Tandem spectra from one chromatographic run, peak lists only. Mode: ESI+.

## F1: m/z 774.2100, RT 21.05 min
183.9949|43%
207.0564|7%
223.0330|4%
237.0012|100%
280.9559|7%
311.0153|15%
355.0003|5%
371.0976|4%
385.1059|4%
429.0338|15%
503.0153|27%
649.3921|7%
725.1671|9%
731.5471|6%
741.0380|10%

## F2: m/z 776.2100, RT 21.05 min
149.0448|4%
163.0605|5%
184.0731|100%
185.0767|15%
237.0791|64%
238.0796|15%
239.0757|16%
281.0511|7%
299.0613|6%
355.0696|5%
417.0336|4%
429.0890|5%
431.0868|4%
505.1038|4%

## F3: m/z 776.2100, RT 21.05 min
183.9882|49%
185.0588|7%
207.0375|5%
237.0197|100%
238.0258|32%
239.0171|32%
281.1584|4%
311.0685|8%
312.0413|6%
313.0256|4%
387.2632|12%
390.2507|39%
429.1227|6%
430.0441|7%
431.0587|13%
503.2155|6%
504.1900|8%
505.0217|19%
522.2703|17%
652.6337|5%
727.1028|10%
732.5695|10%
743.0475|14%
744.5433|9%
758.4551|8%
759.1317|5%

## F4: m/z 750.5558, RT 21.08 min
124.9997|4%
146.9816|49%
184.0732|100%
185.0768|21%
186.0773|5%
361.2730|4%
387.2885|7%
551.3223|6%
603.5331|6%
604.5357|16%
625.5118|6%
626.5223|15%

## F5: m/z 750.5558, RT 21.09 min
184.0223|23%
185.0473|4%
361.3146|6%
364.2180|14%
387.2852|7%
390.2128|18%
392.2874|11%
604.5693|6%
625.4695|85%
626.4900|100%
663.4359|12%
732.4863|7%
750.5562|24%

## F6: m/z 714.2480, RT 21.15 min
207.0460|6%
237.0655|100%
311.1036|16%
355.0488|7%
371.1635|13%
385.0983|7%
445.1289|6%
459.0887|6%

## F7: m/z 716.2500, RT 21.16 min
237.0791|100%
238.0796|29%
239.0757|33%
311.0975|5%

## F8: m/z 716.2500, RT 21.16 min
207.0448|6%
223.0287|4%
237.0587|100%
238.0759|41%
239.0673|56%
311.0894|11%
312.1144|6%
313.0900|10%
355.0732|5%
357.1248|5%
371.0718|9%
372.1771|6%
373.0624|10%
385.1426|5%
387.1288|5%
447.1295|7%
461.1099|6%
535.1262|5%

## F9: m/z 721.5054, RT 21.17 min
184.0730|100%
185.0767|28%
186.0775|16%

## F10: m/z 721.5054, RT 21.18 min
184.0152|100%
185.0076|29%
186.0893|15%
480.3002|9%

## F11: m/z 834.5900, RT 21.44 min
146.9816|40%
629.5502|22%
651.5313|100%
775.5242|63%
834.5973|38%

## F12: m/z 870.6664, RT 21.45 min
685.7018|8%
811.4663|33%
812.6175|100%
852.0311|4%

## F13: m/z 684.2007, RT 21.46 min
147.0655|9%
149.0448|27%
207.0322|9%
221.0843|45%
223.0636|7%
225.0427|27%
239.0949|13%
266.9987|9%
281.0511|18%
285.0096|17%
299.0615|13%
341.0175|100%
355.0698|66%
359.0283|68%
400.9843|16%
418.9948|5%
429.0882|42%
475.0027|8%

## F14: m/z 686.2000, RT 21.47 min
147.0654|18%
149.0447|51%
207.0320|13%
221.0842|72%
222.0848|20%
223.0794|23%
225.0428|40%
226.0430|10%
239.0950|19%
281.0510|21%
282.0515|10%
283.0487|12%
285.0095|21%
299.0616|16%
341.0172|97%
342.0177|54%
343.0151|100%
355.0696|58%
356.0700|36%
357.0674|65%
359.0282|66%
360.0287|38%
361.0257|66%
402.9821|21%
429.0878|27%
430.0890|19%
431.0864|51%
477.0020|13%

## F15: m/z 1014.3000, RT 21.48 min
280.9868|36%
282.2199|5%
283.1191|8%
341.0924|18%
342.1079|8%
355.0638|22%
356.1158|42%
357.0370|7%
371.3655|10%
373.0193|15%
415.1575|10%
429.0690|52%
430.0343|62%
431.0704|73%
445.2135|9%
446.1208|9%
503.0181|95%
504.0720|35%
505.0195|39%
521.1396|10%
648.8762|6%
725.0980|9%
727.1152|29%
954.4746|11%
964.3910|13%
965.0497|100%
965.7134|6%
979.0646|21%

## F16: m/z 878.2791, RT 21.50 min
237.0774|21%
607.1423|6%
828.2837|14%
829.2303|100%

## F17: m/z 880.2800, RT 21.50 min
163.0602|4%
223.0640|4%
237.0792|100%
238.0798|26%
239.0757|22%
311.0976|6%

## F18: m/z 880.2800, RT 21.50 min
236.9759|15%
238.0100|4%
239.0676|4%
830.2574|15%
831.1069|100%

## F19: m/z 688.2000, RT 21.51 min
340.9886|6%
341.9823|7%
342.9878|16%
343.9981|9%
345.0107|7%
355.1013|7%
356.0329|8%
357.0432|25%
358.0438|13%
359.0526|13%
429.1112|18%
430.1113|29%
431.0346|100%
432.0647|60%
433.0427|90%

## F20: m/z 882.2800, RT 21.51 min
163.0604|5%
237.0790|100%
238.0795|45%
239.0755|58%
240.0764|10%
313.0943|4%

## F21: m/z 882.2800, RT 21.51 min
236.9888|10%
237.9881|6%
238.9951|7%
832.5197|28%
833.1293|100%

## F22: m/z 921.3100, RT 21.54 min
285.0041|10%
490.3720|4%
777.7108|7%
815.8571|7%
833.9220|5%
835.1221|27%
835.7561|100%
836.6320|42%
841.1115|8%
861.4948|13%
862.4263|7%
882.7761|5%
904.5571|6%

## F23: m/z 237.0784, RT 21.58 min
104.0040|100%
110.0832|14%
121.0417|35%
136.8271|18%
148.9152|19%
170.9614|40%
181.1730|21%
193.0965|9%
196.0453|6%
207.0860|39%
219.2154|67%
220.1885|9%
223.1637|40%
225.1881|14%

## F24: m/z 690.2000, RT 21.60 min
149.0446|43%
151.0413|33%
221.0842|30%
222.0854|24%
223.0805|60%
224.0807|21%
225.0457|22%
227.0391|31%
283.0500|20%
287.0052|19%
301.0574|19%
342.0185|22%
343.0148|91%
344.0152|74%
345.0123|100%
346.0132|25%
357.0671|56%
358.0672|47%
359.0641|80%
361.0271|57%
362.0262|41%
363.0229|74%
365.0221|21%
431.0854|20%
432.0874|33%
433.0856|52%
434.0873|22%
435.0825|23%

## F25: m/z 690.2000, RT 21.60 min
343.0912|7%
344.0419|7%
344.9655|9%
357.1499|12%
358.1620|12%
359.0342|13%
360.0131|6%
361.0455|6%
430.0651|9%
431.0098|34%
432.0631|46%
433.0379|100%
434.0172|41%
435.0257|45%
449.0872|4%

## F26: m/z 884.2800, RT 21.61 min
237.0499|5%
238.0304|4%
239.0148|7%
833.5038|4%
835.0611|100%

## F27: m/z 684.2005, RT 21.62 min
147.0654|9%
149.0446|27%
207.0320|10%
221.0841|46%
223.0637|6%
225.0426|27%
239.0948|14%
266.9987|9%
281.0508|19%
285.0094|18%
299.0610|13%
341.0172|100%
355.0694|69%
359.0281|68%
400.9836|16%
418.9946|4%
429.0880|40%
475.0028|8%

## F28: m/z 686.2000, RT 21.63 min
147.0652|17%
149.0446|46%
151.0416|10%
207.0321|12%
221.0841|66%
222.0848|12%
223.0791|21%
225.0427|37%
239.0945|17%
281.0509|20%
283.0482|12%
285.0100|23%
286.0084|10%
287.0060|11%
299.0594|15%
341.0169|90%
342.0177|37%
343.0152|100%
355.0694|54%
356.0694|28%
357.0673|70%
359.0280|55%
360.0293|32%
361.0258|68%
402.9821|17%
429.0879|21%
430.0880|19%
431.0860|51%

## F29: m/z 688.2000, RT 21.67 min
147.0655|18%
149.0446|45%
151.0411|21%
221.0836|49%
222.0858|19%
223.0796|41%
225.0428|30%
227.0396|24%
283.0477|14%
287.0074|17%
301.0587|13%
341.0161|30%
342.0171|31%
343.0150|100%
344.0152|48%
345.0130|34%
355.0713|18%
356.0688|19%
357.0670|57%
358.0672|26%
359.0616|27%
360.0272|28%
361.0257|78%
362.0255|28%
363.0237|33%
402.9815|17%
431.0854|29%
433.0853|20%

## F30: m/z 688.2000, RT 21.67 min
340.9568|4%
342.0381|7%
343.0143|17%
343.9398|5%
345.0085|6%
354.9468|11%
356.1285|9%
357.0428|21%
358.0811|10%
359.0766|7%
428.9904|15%
429.9847|24%
430.9965|100%
431.9858|54%
432.9997|90%

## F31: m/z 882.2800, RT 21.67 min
163.0604|7%
223.0654|5%
225.0589|4%
237.0790|100%
238.0797|51%
239.0755|62%
240.0761|8%
313.0971|5%

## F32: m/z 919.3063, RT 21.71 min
492.4085|15%
493.4221|6%
615.3856|5%
731.5748|4%
833.5502|17%
834.6068|100%
841.2651|6%
858.5861|7%
859.6008|17%
860.5976|43%
861.6263|20%
900.7549|5%
901.8000|9%

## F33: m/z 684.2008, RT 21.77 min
147.0654|9%
149.0446|31%
207.0321|10%
221.0841|45%
223.0632|6%
225.0427|28%
239.0946|12%
266.9986|11%
281.0508|18%
285.0093|19%
299.0613|13%
341.0172|100%
355.0694|60%
359.0282|67%
400.9839|19%
418.9943|5%
429.0877|30%
475.0018|6%

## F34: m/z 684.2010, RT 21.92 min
147.0655|9%
149.0447|28%
207.0321|11%
221.0842|44%
223.0638|7%
225.0427|26%
239.0949|13%
266.9988|10%
281.0511|19%
285.0096|18%
299.0615|12%
341.0174|100%
355.0697|68%
359.0284|68%
400.9842|17%
418.9945|4%
429.0882|39%
475.0033|7%

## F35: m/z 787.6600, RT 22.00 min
184.0027|100%
185.0162|14%
769.6498|11%

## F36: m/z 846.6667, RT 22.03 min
184.0630|7%
661.5268|25%
787.4553|16%
788.5407|100%
797.2272|6%

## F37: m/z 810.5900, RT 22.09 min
146.9816|77%
184.0731|9%
605.5502|41%
626.5743|5%
627.5315|100%
750.5672|5%
751.5237|65%
810.5973|41%

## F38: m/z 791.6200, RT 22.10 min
124.9997|4%
184.0732|100%
185.0767|31%
186.0775|19%

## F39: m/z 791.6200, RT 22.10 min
184.0201|100%
185.0338|30%
186.0480|17%
761.9964|11%

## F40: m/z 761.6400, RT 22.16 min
184.0191|100%
185.0333|29%
186.0352|13%
743.6126|21%

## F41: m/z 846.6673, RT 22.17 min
184.1204|6%
279.1310|7%
661.5609|62%
787.5278|100%
788.5316|81%
797.2969|8%
816.4138|12%

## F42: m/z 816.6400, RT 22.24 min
183.9823|100%
184.9764|29%
186.0377|10%

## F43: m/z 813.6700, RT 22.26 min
184.0445|100%
185.0347|25%
186.0455|5%
794.6495|12%
795.7424|14%

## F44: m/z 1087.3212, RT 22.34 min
266.9764|7%
268.9386|7%
280.9315|26%
283.0118|8%
340.2185|6%
340.9553|7%
341.9380|8%
343.0537|8%
354.9627|100%
356.0939|52%
356.9482|31%
370.9999|8%
429.1143|44%
430.0042|16%
431.0027|20%
445.0826|9%
503.0720|38%
504.1109|22%
505.0903|26%
578.5109|11%
579.1522|10%
799.9338|7%
817.1179|8%
1036.8766|12%
1038.5573|71%
1039.2020|74%
1053.1709|36%
1070.8818|7%

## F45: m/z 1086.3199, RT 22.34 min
266.9943|9%
281.0077|26%
298.9469|5%
324.8680|9%
341.0256|11%
354.9599|100%
358.8124|5%
370.9768|8%
429.0527|68%
445.0549|13%
503.0450|57%
577.1024|11%
1021.0612|5%
1036.2667|32%
1037.1670|75%
1051.1180|33%

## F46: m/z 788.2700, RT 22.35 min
184.0731|100%
185.0766|15%
186.0775|6%
237.0792|13%

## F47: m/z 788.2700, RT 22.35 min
184.0185|100%
184.9828|15%
186.0585|6%
206.9420|6%
237.0169|79%
311.0377|11%
355.0046|7%
371.0570|8%
385.1235|6%
429.0992|5%
445.1550|4%
769.5833|12%

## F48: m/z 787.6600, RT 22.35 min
184.0244|100%
185.0230|24%
185.9888|11%
237.0375|15%
769.7136|21%

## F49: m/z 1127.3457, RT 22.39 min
311.1428|47%
324.9984|45%
371.0363|33%
402.3837|56%
498.3507|100%
545.3644|46%
563.1050|71%
579.0576|33%
608.9790|29%
636.9393|33%
711.1302|22%
735.6545|50%
741.3526|28%
806.3652|63%
807.6054|70%
808.5721|72%
816.3275|100%
855.8082|45%
899.3007|43%
981.9202|48%
1014.6528|24%
1030.8759|53%
1066.0531|21%
1068.6963|79%
1082.7346|21%
1088.5504|27%
1091.7325|33%
1109.4745|81%

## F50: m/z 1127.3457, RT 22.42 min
467.0970|27%
498.3928|14%
499.2335|36%
500.5920|18%
504.3827|44%
526.8597|39%
594.3793|43%
639.4251|54%
661.5143|13%
725.4210|28%
764.6791|18%
779.6598|27%
804.5364|16%
807.8801|100%
899.4778|13%
921.9857|24%
937.7231|17%
968.0923|44%
982.0228|25%
983.7383|21%
990.6057|21%
1007.8549|18%
1041.6964|15%
1052.5374|35%
1067.7405|55%
1076.4905|21%
1089.8608|16%
1109.8779|16%

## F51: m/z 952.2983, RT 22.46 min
237.0905|20%
607.1299|4%
681.1815|9%
902.3083|15%
903.2286|100%

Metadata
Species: Homo sapiens
Mass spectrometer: LTQ Velos ETD
Material: blood plasma
Method: LC-MS/MS lipidomics, positive mode
Clinical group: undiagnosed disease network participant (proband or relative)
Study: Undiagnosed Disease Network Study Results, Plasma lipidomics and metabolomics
